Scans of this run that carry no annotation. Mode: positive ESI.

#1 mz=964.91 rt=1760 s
big peaks: 687.00 | mid-size peaks: 886.36 685.93 684.96 669.03 | small peaks: 963.27 946.75 885.21 827.19 655.03 636.95

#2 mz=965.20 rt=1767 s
big peaks: 686.99 684.96 | mid-size peaks: 947.07 685.93 669.00 655.11 | small peaks: 885.91 687.98 623.04 607.18 606.10

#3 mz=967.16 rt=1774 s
big peaks: 689.01 688.01 686.97 | mid-size peaks: 949.07 948.13 886.19 670.96 | small peaks: 967.19 935.36 934.21 907.47 887.26 685.97 670.06 669.12 655.96 624.80 607.03

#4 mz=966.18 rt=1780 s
big peaks: 687.01 | mid-size peaks: 886.33 688.03 686.01 668.95 | small peaks: 947.41 933.13 907.16 887.41 885.01 685.07 670.03 654.93

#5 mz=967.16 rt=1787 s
big peaks: 689.01 688.02 687.00 | mid-size peaks: 887.28 886.19 686.06 671.00 669.99 | small peaks: 949.11 948.14 888.27 668.94 656.07 608.02

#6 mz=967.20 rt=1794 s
big peaks: 689.00 688.07 687.06 | mid-size peaks: 887.30 886.36 686.41 671.03 670.09 656.93 | small peaks: 948.99 934.24 888.64 885.65 685.51 669.04 655.86

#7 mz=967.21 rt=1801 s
big peaks: 689.03 688.03 686.98 | mid-size peaks: 887.19 886.12 671.01 670.01 | small peaks: 949.27 934.06 686.01 668.98 657.03 583.71

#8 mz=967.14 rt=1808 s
big peaks: 688.99 688.04 687.02 | mid-size peaks: 887.22 886.27 685.81 670.98 669.01 | small peaks: 947.91 888.34 827.39 669.97 656.99 656.27

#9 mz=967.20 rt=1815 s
big peaks: 689.01 688.04 687.04 | mid-size peaks: 887.25 886.23 670.98 669.93 | small peaks: 948.26 888.44 885.30 686.37 668.97 642.36 607.11

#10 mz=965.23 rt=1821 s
big peaks: 687.01 | mid-size peaks: 886.22 686.07 684.91 668.99 | small peaks: 947.13 933.12 654.97

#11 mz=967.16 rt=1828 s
big peaks: 689.02 688.08 687.02 | mid-size peaks: 887.36 886.39 671.01 670.05 | small peaks: 948.07 888.34 686.19 669.13 607.24

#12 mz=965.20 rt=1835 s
big peaks: 686.99 | mid-size peaks: 886.30 685.89 684.96 668.94 655.02 | small peaks: 947.03 623.12

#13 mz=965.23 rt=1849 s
big peaks: 687.02 | mid-size peaks: 886.16 685.97 684.98 668.99 | small peaks: 933.17 655.10

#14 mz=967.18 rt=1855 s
big peaks: 689.02 688.11 687.10 | mid-size peaks: 948.25 887.36 886.14 670.98 670.02 | small peaks: 888.19 669.11 657.00 607.20

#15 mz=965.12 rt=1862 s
big peaks: 687.02 | mid-size peaks: 886.25 668.98 | small peaks: 947.26 685.96 684.87 655.18 623.13

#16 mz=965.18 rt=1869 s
big peaks: 687.03 | mid-size peaks: 886.22 669.05 | small peaks: 947.00 686.12 685.18 655.03

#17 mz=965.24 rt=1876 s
big peaks: 687.06 | mid-size peaks: 886.08 685.96 669.04 | small peaks: 947.21 685.08 655.00 607.24

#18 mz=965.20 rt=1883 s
big peaks: 687.03 | mid-size peaks: 886.25 686.31 669.05 | small peaks: 946.90 685.01 655.02

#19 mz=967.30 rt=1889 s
big peaks: 688.98 688.03 687.03 | mid-size peaks: 886.23 670.93 669.92 | small peaks: 949.05 948.00 887.26 657.06

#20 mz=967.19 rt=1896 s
big peaks: 689.05 688.08 687.06 | mid-size peaks: 887.35 886.24 671.02 670.01 | small peaks: 949.17 934.02 686.01 668.94 654.90 639.04

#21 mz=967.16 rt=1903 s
big peaks: 689.02 688.04 687.02 | mid-size peaks: 887.21 886.14 670.96 669.98 | small peaks: 949.14 947.80 656.94 656.10 607.18

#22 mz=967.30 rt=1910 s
big peaks: 689.06 688.04 687.08 | mid-size peaks: 949.13 887.30 886.24 671.00 669.92 | small peaks: 948.02 668.98 657.03 655.92

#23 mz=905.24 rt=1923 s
big peaks: 627.04 567.08 | mid-size peaks: 905.23 625.94 | small peaks: 872.06 628.08 625.09

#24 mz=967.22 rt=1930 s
big peaks: 689.03 688.11 687.11 | mid-size peaks: 949.28 886.20 670.98 670.00 | small peaks: 948.02 888.42 887.18 885.21 668.96 638.65 595.15

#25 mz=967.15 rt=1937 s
big peaks: 689.03 688.04 686.95 | mid-size peaks: 887.17 886.17 670.94 | small peaks: 949.00 948.24 909.14 908.21 888.13 669.83 656.34 615.71 607.10

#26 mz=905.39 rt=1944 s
big peaks: 626.99 567.13 | mid-size peaks: 905.14 628.13 625.87 568.10 | small peaks: 595.04

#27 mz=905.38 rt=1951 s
big peaks: 627.09 | mid-size peaks: 905.28 628.18 626.01 568.12 567.16 | small peaks: 566.46 554.74

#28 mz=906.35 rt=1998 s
big peaks: 628.09 627.08 | mid-size peaks: 906.29 629.10 569.01 568.13 567.19 | small peaks: 625.99

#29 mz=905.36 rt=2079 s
big peaks: 627.08 567.11 | mid-size peaks: 905.28 628.11 626.09

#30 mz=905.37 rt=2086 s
big peaks: 627.10 567.09 | mid-size peaks: 905.25 628.14 | small peaks: 626.03 568.23

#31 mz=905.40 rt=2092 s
big peaks: 627.11 567.11 | mid-size peaks: 905.15 628.07 568.07 | small peaks: 626.08

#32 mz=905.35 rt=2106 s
big peaks: 627.07 567.12 | mid-size peaks: 905.24 628.10 626.03

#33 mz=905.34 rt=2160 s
big peaks: 627.06 567.10 | mid-size peaks: 905.33 628.10 626.15 568.17

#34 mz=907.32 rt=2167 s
big peaks: 629.09 628.09 627.18 569.10 | mid-size peaks: 907.11 629.98 569.96 568.14 567.24 | small peaks: 905.35

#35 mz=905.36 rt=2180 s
big peaks: 627.07 | mid-size peaks: 905.31 628.09 626.09 568.11 567.09

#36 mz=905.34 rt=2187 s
big peaks: 627.08 567.07 | mid-size peaks: 905.20 628.06 626.28 | small peaks: 568.16 554.67

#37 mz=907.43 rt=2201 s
big peaks: 630.08 629.11 628.13 627.23 569.14 | mid-size peaks: 907.30 847.42 570.23 568.21 567.20 555.95 | small peaks: 873.97 826.23 636.02 597.23

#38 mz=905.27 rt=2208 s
big peaks: 627.08 567.10 | mid-size peaks: 905.34 628.13 625.96 567.97 | small peaks: 873.06 582.14 548.97 530.56

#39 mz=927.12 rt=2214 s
big peaks: 648.99 573.05 | mid-size peaks: 927.43 908.84 891.22 619.80 616.78 | small peaks: 841.95 650.24 611.83

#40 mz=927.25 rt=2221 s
big peaks: 927.47 649.00 574.19 573.03 | mid-size peaks: 841.83 840.91 700.16 671.40 664.41 654.99 601.13 | small peaks: 908.15 637.19 600.14 570.86 536.25

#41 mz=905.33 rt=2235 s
big peaks: 628.04 627.05 567.15 | mid-size peaks: 905.18 626.06 568.05 | small peaks: 873.06 869.09 845.31 820.60 606.32 528.19 475.18 285.00

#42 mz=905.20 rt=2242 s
big peaks: 627.05 567.09 | mid-size peaks: 905.26 872.11 628.21 626.09 | small peaks: 645.37 606.69 568.00 555.03

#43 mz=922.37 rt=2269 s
big peaks: 644.82 643.47 613.03 | mid-size peaks: 922.57 904.80 903.14 885.19 851.19 778.32 752.94 716.83 645.52 612.21 553.13 537.24 487.24 | small peaks: 714.28 626.22 418.13

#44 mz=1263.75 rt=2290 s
big peaks: 1263.86 1244.79 1176.44 1055.13 984.92 984.14 952.84 940.04 907.17 607.08 531.34 | mid-size peaks: 925.28 661.07

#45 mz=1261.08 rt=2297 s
big peaks: 1134.66 983.31 951.05 939.23 874.64 864.19 669.91 639.84

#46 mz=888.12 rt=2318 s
big peaks: 888.05 610.20 608.99 591.49 | mid-size peaks: 858.16 798.98 723.10 648.03 607.15

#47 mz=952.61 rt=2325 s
big peaks: 952.29 673.77 | mid-size peaks: 932.65 922.00 921.16 906.51 671.67 630.06 607.25 554.02 547.16

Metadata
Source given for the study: six distinct collections of cyanobacteria
Acquired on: LCQ Classic
Preparation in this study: Cyanobacterial extracts fractionated into nine fractions by polarity; LC-MS/MS on an LCQ Classic.
Sample: fraction: I
Data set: Molecular networking as a dereplication strategy-Figure 3
Repository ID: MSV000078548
